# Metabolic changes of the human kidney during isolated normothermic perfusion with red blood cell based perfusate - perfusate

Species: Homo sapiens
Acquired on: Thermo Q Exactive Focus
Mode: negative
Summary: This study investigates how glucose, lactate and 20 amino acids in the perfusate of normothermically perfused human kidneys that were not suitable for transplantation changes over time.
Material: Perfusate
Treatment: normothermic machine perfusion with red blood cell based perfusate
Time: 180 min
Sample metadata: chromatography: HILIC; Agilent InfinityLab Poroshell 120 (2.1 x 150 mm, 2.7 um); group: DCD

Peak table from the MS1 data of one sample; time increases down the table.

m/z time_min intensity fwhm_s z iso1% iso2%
429.105 12.50 2.5e5 35 - - -
160.935 12.50 2.0e5 15 - - -
129.092 12.50 6.2e4 2 - - -
405.898 12.50 5.4e4 3 - - -
111.020 12.50 5.2e4 3 - - -
315.254 12.50 5.0e4 2 - - -
265.147 12.50 4.9e4 3 - - -
141.052 12.50 1.8e5 13 - - -
84.009 12.50 1.1e5 28 - - -
456.964 12.50 7.2e4 3 - - -
592.107 12.50 6.1e4 5 - - -
531.842 12.50 5.6e4 4 - - -
392.937 12.50 4.0e4 5 - - -
147.066 12.51 1.3e5 27 - - -
518.971 12.51 6.7e4 4 - - -
478.840 12.51 6.7e4 9 - - -
396.971 12.51 8.5e4 21 - - -
199.170 12.51 8.3e4 17 - - -
97.026 12.51 6.3e4 7 - - -
281.248 12.51 5.4e4 2 - - -
567.005 12.52 9.7e4 8 - - -
142.245 12.52 7.3e4 2 - - -
139.804 12.52 6.6e4 3 - - -
118.969 12.52 5.2e4 8 - - -
175.018 12.52 2.1e5 9 - - -
369.083 12.52 1.7e5 11 - - -
463.045 12.52 5.6e4 3 - - -
191.019 12.52 4.4e4 3 - - -
128.004 12.53 2.0e5 19 - - -
411.990 12.53 1.8e5 15 - - -
614.089 12.53 1.5e5 5 - - -
525.954 12.53 1.4e5 8 - - -
460.829 12.53 8.6e4 6 - - -
657.997 12.53 6.8e4 5 - - -
428.022 12.53 1.8e5 12 - - -
512.853 12.53 1.8e5 4 - - -
448.949 12.53 1.7e5 4 - - -
156.005 12.53 1.6e5 11 - - -
505.931 12.53 1.2e5 11 - - -
598.953 12.53 1.2e5 13 - - -
282.957 12.53 1.1e5 6 - - -
197.012 12.53 1.0e5 8 - - -
591.023 12.53 9.7e4 11 - - -
630.913 12.53 8.4e4 14 - - -
127.996 12.53 7.7e4 21 - - -
511.108 12.53 7.3e4 16 - - -
224.165 12.53 6.7e4 12 - - -
96.976 12.54 2.6e5 13 - - -
662.873 12.54 2.2e5 15 - - -
165.040 12.54 1.1e5 25 - - -
455.013 12.54 9.4e4 3 - - -
533.089 12.54 8.7e4 18 - - -
254.371 12.54 8.0e4 4 - - -
95.980 12.54 2.0e5 14 - - -
183.013 12.54 1.7e5 22 - - -
516.951 12.54 1.7e5 14 - - -
553.010 12.54 1.7e5 9 - - -
547.935 12.54 1.5e5 5 - - -
412.966 12.54 1.2e5 13 - - -
384.930 12.54 1.1e5 2 - - -
96.977 12.54 8.9e4 8 - - -
635.012 12.54 8.6e4 10 - - -
450.913 12.54 8.4e4 6 - - -
446.899 12.54 7.3e4 3 - - -
76.978 12.54 6.2e4 3 - - -
114.934 12.55 2.8e5 13 - - -
684.855 12.55 1.8e5 16 - - -
171.986 12.55 1.3e5 12 - - -
670.010 12.55 1.1e5 13 - - -
143.999 12.55 1.1e5 8 - - -
436.968 12.55 1.0e5 5 - - -
302.927 12.55 9.0e4 11 - - -
460.929 12.55 7.0e4 5 - - -
533.989 12.55 6.3e4 3 - - -
502.885 12.55 5.9e4 2 - - -
119.000 12.55 5.6e4 21 - - -
118.927 12.56 1.5e5 9 - - -
292.893 12.56 5.7e4 3 - - -
104.035 12.56 3.3e4 2 - - -
151.051 12.56 1.5e5 16 - - -
163.087 12.56 1.4e5 55 - - -
456.965 12.56 1.3e5 8 - - -
348.104 12.56 9.5e4 5 - - -
419.928 12.56 9.0e4 3 - - -
224.096 12.56 8.8e4 4 - - -
272.062 12.56 4.5e4 2 - - -
373.010 12.57 2.5e5 10 - - -
532.982 12.57 2.2e5 12 - - -
451.888 12.57 1.9e5 2 - - -
570.893 12.57 1.4e5 16 - - -
738.995 12.57 1.3e5 12 - - -
76.970 12.57 1.2e5 9 - - -
415.963 12.57 1.1e5 6 - - -
428.932 12.57 9.6e4 18 - - -
124.040 12.57 8.0e4 3 - - -
205.974 12.57 6.3e4 2 - - -
200.953 12.57 6.0e4 4 - - -
690.907 12.57 5.2e4 4 - - -
74.033 12.57 5.2e4 3 - - -
278.815 12.57 4.8e4 3 - - -
166.993 12.57 2.8e5 28 - - -
606.953 12.57 2.1e5 11 - - -
588.008 12.57 1.8e5 25 - - -
423.927 12.57 1.8e5 2 - - -
471.008 12.57 1.4e5 11 - - -
718.793 12.57 1.3e5 6 - - -
171.027 12.57 1.2e5 14 - - -
503.881 12.57 1.2e5 5 - - -
389.004 12.57 1.1e5 14 - - -
652.895 12.57 1.1e5 14 - - -
462.879 12.57 8.9e4 14 - - -
475.921 12.57 7.1e4 10 - - -
658.773 12.57 6.3e4 21 - - -
307.002 12.57 5.9e4 6 - - -
113.024 12.57 5.5e4 6 - - -
242.944 12.58 2.3e5 36 - - -
440.898 12.58 1.2e5 11 - - -
157.087 12.58 1.2e5 37 - - -
477.970 12.58 1.1e5 5 - - -
444.926 12.58 8.9e4 3 - - -
706.836 12.58 8.7e4 7 - - -
366.946 12.58 8.3e4 11 - - -
732.916 12.58 8.2e4 3 - - -
248.057 12.58 8.0e4 28 - - -
792.936 12.58 7.1e4 6 - - -
712.915 12.58 5.8e4 2 - - -
616.068 12.58 3.9e4 2 - - -
82.003 12.58 2.1e5 22 - - -
144.024 12.58 2.0e5 24 - - -
145.970 12.58 1.5e5 12 - - -
544.882 12.58 1.1e5 5 - - -
476.910 12.58 4.7e4 3 - - -
92.034 12.59 2.3e5 118 - - -
383.929 12.59 1.6e5 15 - - -
407.947 12.59 1.4e5 6 - - -
169.011 12.59 1.0e5 20 - - -
340.989 12.59 9.4e4 7 - - -
471.033 12.59 8.9e4 9 - - -
237.035 12.59 7.5e4 16 - - -
232.915 12.59 7.4e4 4 - - -
254.897 12.59 6.0e4 3 - - -
118.932 12.59 5.0e4 5 - - -
124.001 12.59 1.7e5 28 - - -
650.915 12.59 1.4e5 5 - - -
624.834 12.59 9.8e4 8 - - -
466.908 12.59 9.2e4 14 - - -
680.954 12.59 9.1e4 10 - - -
452.080 12.59 7.3e4 20 - - -
280.968 12.59 6.9e4 18 - - -
592.874 12.59 6.7e4 5 - - -
292.010 12.59 6.5e4 7 - - -
696.986 12.59 6.3e4 5 - - -
80.012 12.60 2.0e5 42 - - -
173.957 12.60 1.8e5 13 - - -
393.918 12.60 1.4e5 2 - - -
159.939 12.60 1.4e5 20 - - -
84.991 12.60 1.3e5 34 - - -
348.104 12.60 1.0e5 7 - - -
223.108 12.60 9.7e4 9 - - -
101.061 12.60 8.0e4 19 - - -
129.005 12.60 4.7e4 5 - - -
238.912 12.60 4.7e4 2 - - -
710.936 12.60 1.8e5 8 - - -
446.880 12.60 9.9e4 20 - - -
137.036 12.60 8.9e4 21 - - -
548.911 12.60 8.5e4 10 - - -
119.069 12.60 6.7e4 25 - - -
317.976 12.60 6.0e4 3 - - -
449.940 12.60 5.0e4 3 - - -
434.948 12.61 2.3e5 20 - - -
614.984 12.61 1.0e5 14 - - -
658.973 12.61 1.0e5 5 - - -
489.951 12.61 8.7e4 10 - - -
576.972 12.61 8.5e4 11 - - -
287.977 12.61 7.8e4 17 - - -
413.003 12.61 6.8e4 10 - - -
272.883 12.61 6.1e4 3 - - -
526.955 12.61 5.7e4 6 - - -
451.983 12.61 5.2e4 2 - - -
633.033 12.61 1.7e5 12 - - -
103.040 12.61 1.5e5 18 - - -
265.016 12.61 1.5e5 11 - - -
232.965 12.61 1.4e5 25 - - -
330.963 12.61 1.2e5 9 - - -
314.968 12.61 1.1e5 17 - - -
434.919 12.61 9.8e4 5 - - -
417.869 12.61 8.4e4 5 - - -
418.870 12.61 8.0e4 10 - - -
752.011 12.61 7.8e4 3 - - -
119.000 12.61 5.6e4 23 - - -
516.922 12.61 5.1e4 5 - - -
304.881 12.61 4.0e4 3 - - -
195.905 12.62 2.5e5 21 - - -
494.969 12.62 1.1e5 12 - - -
188.059 12.62 1.0e5 14 - - -
222.931 12.62 7.8e4 13 - - -
581.875 12.62 5.7e4 7 - - -
272.958 12.62 4.5e4 5 - - -
330.999 12.62 1.7e5 15 - - -
168.980 12.62 8.7e4 4 - - -
311.085 12.62 6.3e4 11 - - -
281.248 12.62 6.3e4 5 - - -
337.925 12.62 5.9e4 3 - - -
111.947 12.62 4.0e4 2 - - -
466.933 12.63 9.9e4 8 - - -
192.911 12.63 8.9e4 18 - - -
76.979 12.63 6.1e4 4 - - -
278.817 12.63 5.9e4 13 - - -
210.007 12.63 5.8e4 2 - - -
174.894 12.64 2.0e5 6 - - -
141.052 12.64 1.5e5 7 - - -
386.942 12.64 6.2e4 4 - - -
97.026 12.64 6.5e4 10 - - -
542.832 12.65 9.1e4 16 - - -
196.864 12.65 8.8e4 6 - - -
137.996 12.65 6.5e4 2 - - -
111.020 12.65 6.0e4 9 - - -
76.978 12.65 5.6e4 6 - - -
116.035 12.65 4.4e4 8 - - -
488.890 12.65 1.8e5 18 - - -
368.910 12.65 7.9e4 15 - - -
477.970 12.65 7.1e4 3 - - -
696.090 12.65 5.9e4 2 - - -
526.903 12.65 4.7e4 4 - - -
406.887 12.66 2.1e5 22 - - -
566.026 12.66 1.8e5 31 - - -
430.098 12.66 1.1e5 10 - - -
522.830 12.66 1.1e5 4 - - -
223.108 12.66 8.4e4 5 - - -
450.913 12.66 7.1e4 4 - - -
518.971 12.66 5.5e4 3 - - -
451.983 12.66 5.4e4 3 - - -
279.065 12.66 5.2e4 3 - - -
485.025 12.66 4.6e4 4 - - -
134.973 12.66 4.5e4 3 - - -
317.976 12.66 4.2e4 3 - - -
330.989 12.66 1.2e5 10 - - -
201.412 12.66 6.6e4 2 - - -
354.924 12.66 4.4e4 3 - - -
140.980 12.67 1.8e5 3 - - -
478.841 12.67 6.9e4 17 - - -
179.056 12.67 5.5e4 4 - - -
229.119 12.67 5.3e4 2 - - -
101.024 12.67 1.3e5 21 - - -
356.918 12.67 1.1e5 25 - - -
272.883 12.67 9.1e4 5 - - -
288.082 12.67 3.4e4 4 - - -
248.996 12.68 2.1e5 23 - - -
205.974 12.68 9.6e4 15 - - -
362.897 12.68 9.0e4 6 - - -
167.057 12.68 7.8e4 2 - - -
162.978 12.68 7.3e4 5 - - -
392.937 12.68 6.7e4 14 - - -
466.934 12.68 6.1e4 5 - - -
396.910 12.68 6.1e4 4 - - -
624.834 12.68 5.6e4 7 - - -
419.927 12.68 5.3e4 3 - - -
104.035 12.68 3.1e4 2 - - -
197.012 12.68 1.0e5 12 - - -
217.003 12.68 5.9e4 3 - - -
254.371 12.68 4.6e4 5 - - -
113.993 12.68 4.1e4 7 - - -
190.955 12.68 3.7e4 3 - - -
101.010 12.69 1.0e5 2 - - -
436.927 12.69 7.6e4 14 - - -
349.099 12.69 5.9e4 6 - - -
222.933 12.69 5.9e4 8 - - -
123.021 12.69 5.4e4 10 - - -
293.175 12.70 5.0e4 4 - - -
292.011 12.70 4.9e4 4 - - -
506.006 12.70 1.5e5 40 - - -
196.864 12.70 8.9e4 17 - - -
337.235 12.70 5.6e4 4 - - -
499.872 12.70 5.1e4 11 - - -
143.999 12.71 9.6e4 7 - - -
386.884 12.71 9.0e4 9 - - -
311.168 12.71 4.8e4 5 - - -
98.980 12.71 3.7e4 15 - - -
135.045 12.71 5.5e4 2 - - -
140.982 12.72 1.6e5 4 - - -
141.053 12.72 1.4e5 5 - - -
193.911 12.72 8.6e4 5 - - -
279.065 12.72 5.2e4 6 - - -
505.931 12.72 4.8e4 4 - - -
364.877 12.72 9.4e4 9 - - -
228.004 12.72 5.7e4 2 - - -
548.912 12.72 5.2e4 4 - - -
310.934 12.73 1.4e5 15 - - -
194.410 12.73 5.6e4 6 - - -
115.004 12.73 3.5e4 2 - - -
115.007 12.73 2.6e5 17 - - -
157.994 12.73 6.3e4 8 - - -
376.874 12.73 3.7e4 3 - - -
248.960 12.74 1.1e5 14 - - -
418.892 12.74 8.3e4 3 - - -
472.066 12.74 7.6e4 6 - - -
168.980 12.74 7.2e4 3 - - -
412.991 12.74 6.5e4 8 - - -
219.175 12.74 6.2e4 17 - - -
311.085 12.74 5.4e4 8 - - -
376.906 12.74 4.7e4 11 - - -
182.988 12.74 1.6e5 18 - - -
452.064 12.74 6.1e4 9 - - -
220.944 12.74 5.2e4 9 - - -
281.248 12.74 4.4e4 10 - - -
227.101 12.74 4.2e4 3 - - -
342.894 12.75 8.6e4 28 - - -
248.986 12.75 2.4e5 30 - - -
82.003 12.75 1.5e5 6 - - -
124.040 12.75 7.1e4 37 - - -
116.972 12.76 1.0e5 4 - - -
196.865 12.76 8.8e4 6 - - -
287.077 12.76 7.7e4 7 - - -
138.019 12.76 7.1e4 27 - - -
287.396 12.76 6.0e4 2 - - -
272.958 12.76 3.6e4 6 - - -
134.865 12.77 7.1e4 13 - - -
87.045 12.77 5.9e4 11 - - -
354.924 12.77 5.4e4 10 - - -
396.911 12.77 4.3e4 8 - - -
534.066 12.77 3.9e4 3 - - -
164.978 12.77 1.4e5 30 - - -
160.935 12.77 7.1e4 2 - - -
294.903 12.77 6.1e4 13 - - -
460.829 12.77 5.6e4 15 - - -
340.989 12.77 5.4e4 4 - - -
354.891 12.77 5.0e4 16 - - -
293.175 12.77 4.8e4 4 - - -
355.310 12.77 4.7e4 2 - - -
254.961 12.77 4.3e4 5 - - -
324.884 12.78 2.5e5 19 - - -
492.891 12.78 7.1e4 2 - - -
254.897 12.78 5.3e4 11 - - -
388.875 12.78 4.3e4 3 - - -
169.011 12.78 7.0e4 7 - - -
312.879 12.79 4.2e4 3 - - -
474.045 12.79 4.1e4 9 - - -
113.023 12.79 2.8e4 3 - - -
223.110 12.79 5.0e4 4 - - -
141.054 12.79 4.6e4 12 - - -
307.002 12.79 3.5e4 4 - - -
76.979 12.80 7.4e4 13 - - -
287.397 12.80 6.8e4 3 - - -
143.071 12.80 5.4e4 6 - - -
201.412 12.80 5.4e4 9 - - -
147.946 12.80 5.4e4 6 - - -
138.999 12.80 4.1e4 3 - - -
174.896 12.80 2.2e5 5 - - -
681.967 12.80 5.5e4 11 - - -
119.001 12.80 4.6e4 3 - - -
162.978 12.81 5.1e4 5 - - -
190.955 12.81 5.1e4 6 - - -
703.949 12.81 3.5e4 5 - - -
390.063 12.81 9.0e4 11 - - -
659.986 12.81 4.4e4 25 - - -
221.104 12.81 3.8e4 6 - - -
135.045 12.81 3.6e4 2 - - -
280.920 12.82 2.4e5 40 - - -
336.890 12.82 6.1e4 14 - - -
237.035 12.82 3.7e4 5 - - -
271.945 12.82 3.1e4 2 - - -
188.939 12.82 2.2e5 21 - - -
140.981 12.82 8.5e4 5 - - -
254.371 12.82 4.6e4 11 - - -
368.910 12.82 4.0e4 5 - - -
250.939 12.82 3.9e4 8 - - -
306.875 12.82 3.8e4 3 - - -
315.253 12.82 3.1e4 9 - - -
174.894 12.83 2.6e5 11 - - -
228.931 12.83 2.2e5 14 - - -
287.082 12.83 1.5e5 14 1 23 -
117.928 12.83 1.3e5 4 - - -
132.868 12.83 1.1e5 26 - - -
485.026 12.83 6.3e4 13 - - -
272.921 12.83 5.6e4 9 - - -
432.840 12.83 5.4e4 16 - - -
414.087 12.83 3.7e4 3 - - -
111.000 12.84 5.7e4 11 - - -
260.982 12.84 3.0e4 3 - - -
187.097 12.84 2.8e4 3 - - -
187.107 12.84 8.7e4 27 - - -
131.071 12.84 3.1e4 4 - - -
178.980 12.85 4.9e4 7 - - -
256.905 12.85 3.8e4 4 - - -
376.873 12.85 2.9e4 5 - - -
274.916 12.85 1.9e5 29 - - -
198.965 12.85 1.7e5 17 - - -
82.003 12.85 8.8e4 4 - - -
250.144 12.85 5.7e4 12 - - -
137.996 12.85 5.4e4 8 - - -
254.961 12.85 4.6e4 15 - - -
140.009 12.85 4.2e4 5 - - -
274.887 12.85 4.1e4 5 - - -
314.908 12.86 2.1e5 24 - - -
373.906 12.86 8.0e4 27 - - -
166.957 12.86 3.4e4 3 - - -
88.012 12.86 3.1e4 22 - - -
125.900 12.87 5.9e4 7 - - -
252.933 12.87 3.8e4 3 - - -
139.080 12.87 3.3e4 11 - - -
